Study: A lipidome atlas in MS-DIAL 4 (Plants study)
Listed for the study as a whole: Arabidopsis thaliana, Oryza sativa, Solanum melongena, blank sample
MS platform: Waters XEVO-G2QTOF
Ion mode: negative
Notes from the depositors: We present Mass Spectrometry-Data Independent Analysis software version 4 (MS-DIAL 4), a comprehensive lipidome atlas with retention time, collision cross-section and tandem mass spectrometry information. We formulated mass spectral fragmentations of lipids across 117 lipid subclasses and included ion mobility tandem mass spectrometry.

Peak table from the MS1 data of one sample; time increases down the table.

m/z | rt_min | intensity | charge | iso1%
207.835 | 14.15 | 3.9e2 | - | -
215.872 | 14.15 | 3.2e2 | - | -
249.979 | 14.15 | 2.8e2 | - | -
136.053 | 14.16 | 4.4e2 | - | -
190.925 | 14.17 | 2.6e2 | - | -
124.049 | 14.17 | 2.6e2 | - | -
110.040 | 14.17 | 2.5e2 | - | -
255.825 | 14.18 | 4.3e2 | - | -
324.715 | 14.18 | 3.3e2 | - | -
257.820 | 14.19 | 4.2e2 | - | -
142.884 | 14.19 | 2.8e2 | - | -
159.981 | 14.19 | 2.6e2 | - | -
106.041 | 14.19 | 3.6e2 | - | -
261.896 | 14.19 | 3.1e2 | - | -
174.955 | 14.20 | 4.4e2 | - | -
161.851 | 14.20 | 3.3e2 | - | -
146.938 | 14.21 | 3.7e2 | - | -
162.838 | 14.21 | 3.3e2 | - | -
144.881 | 14.21 | 2.9e2 | - | -
341.050 | 14.21 | 6.6e2 | - | -
256.957 | 14.21 | 6.2e2 | - | -
187.861 | 14.21 | 4.0e2 | - | -
189.863 | 14.22 | 7.1e2 | - | -
320.715 | 14.22 | 4.5e2 | - | -
303.942 | 14.22 | 3.5e2 | - | -
322.712 | 14.22 | 3.2e2 | - | -
110.035 | 14.23 | 3.3e2 | - | -
158.975 | 14.24 | 5.2e2 | - | -
299.006 | 14.24 | 2.7e2 | - | -
145.929 | 14.25 | 2.9e2 | - | -
205.844 | 14.25 | 2.8e2 | - | -
313.972 | 14.25 | 3.0e2 | - | -
142.881 | 14.25 | 2.9e2 | - | -
303.940 | 14.26 | 3.8e2 | - | -
205.839 | 14.26 | 4.0e2 | - | -
320.720 | 14.27 | 4.3e2 | - | -
210.950 | 14.27 | 6.4e2 | - | -
322.712 | 14.27 | 5.8e2 | - | -
189.859 | 14.28 | 3.7e2 | - | -
112.985 | 14.28 | 2.9e2 | - | -
134.034 | 14.28 | 4.2e2 | - | -
162.840 | 14.28 | 3.3e2 | - | -
249.976 | 14.28 | 3.1e2 | - | -
161.849 | 14.29 | 3.8e2 | - | -
134.037 | 14.29 | 2.9e2 | - | -
341.052 | 14.29 | 3.6e2 | - | -
120.059 | 14.29 | 2.7e2 | - | -
215.875 | 14.30 | 4.1e2 | - | -
144.927 | 14.30 | 3.5e2 | - | -
255.826 | 14.30 | 3.1e2 | - | -
257.817 | 14.31 | 4.7e2 | - | -
214.882 | 14.31 | 2.9e2 | - | -
190.929 | 14.31 | 2.7e2 | - | -
137.011 | 14.32 | 2.5e2 | - | -
158.977 | 14.33 | 4.3e2 | - | -
324.718 | 14.33 | 3.0e2 | - | -
303.945 | 14.33 | 3.0e2 | - | -
106.042 | 14.35 | 3.4e2 | - | -
305.941 | 14.35 | 2.8e2 | - | -
121.039 | 14.35 | 2.8e2 | - | -
230.959 | 14.35 | 2.6e2 | - | -
256.958 | 14.35 | 5.8e2 | - | -
144.881 | 14.35 | 2.8e2 | - | -
134.032 | 14.36 | 2.8e2 | - | -
197.810 | 14.36 | 2.7e2 | - | -
320.717 | 14.36 | 5.8e2 | - | -
136.051 | 14.36 | 3.7e2 | - | -
162.839 | 14.36 | 3.3e2 | - | -
313.969 | 14.36 | 3.1e2 | - | -
215.870 | 14.36 | 2.9e2 | - | -
124.051 | 14.37 | 2.8e2 | - | -
125.875 | 14.37 | 5.2e2 | - | -
255.825 | 14.37 | 4.6e2 | - | -
229.870 | 14.37 | 4.2e2 | - | -
207.836 | 14.37 | 3.8e2 | - | -
305.936 | 14.37 | 2.6e2 | - | -
146.941 | 14.37 | 3.8e2 | - | -
160.839 | 14.37 | 3.2e2 | - | -
320.711 | 14.38 | 3.3e2 | - | -
148.052 | 14.38 | 2.6e2 | - | -
257.820 | 14.39 | 5.1e2 | - | -
110.037 | 14.39 | 3.2e2 | - | -
210.953 | 14.39 | 5.2e2 | - | -
187.861 | 14.39 | 5.2e2 | - | -
145.927 | 14.39 | 3.3e2 | - | -
146.965 | 14.39 | 2.6e2 | - | -
145.931 | 14.41 | 3.5e2 | - | -
112.984 | 14.41 | 3.1e2 | - | -
341.051 | 14.42 | 5.6e2 | - | -
303.941 | 14.42 | 3.6e2 | - | -
178.979 | 14.43 | 7.0e2 | - | -
229.875 | 14.43 | 3.4e2 | - | -
257.822 | 14.43 | 3.1e2 | - | -
305.936 | 14.43 | 3.1e2 | - | -
256.959 | 14.44 | 4.6e2 | - | -
197.808 | 14.44 | 3.4e2 | - | -
320.721 | 14.46 | 3.5e2 | - | -
162.840 | 14.46 | 3.0e2 | - | -
168.983 | 14.46 | 2.6e2 | - | -
341.054 | 14.49 | 4.8e2 | - | -
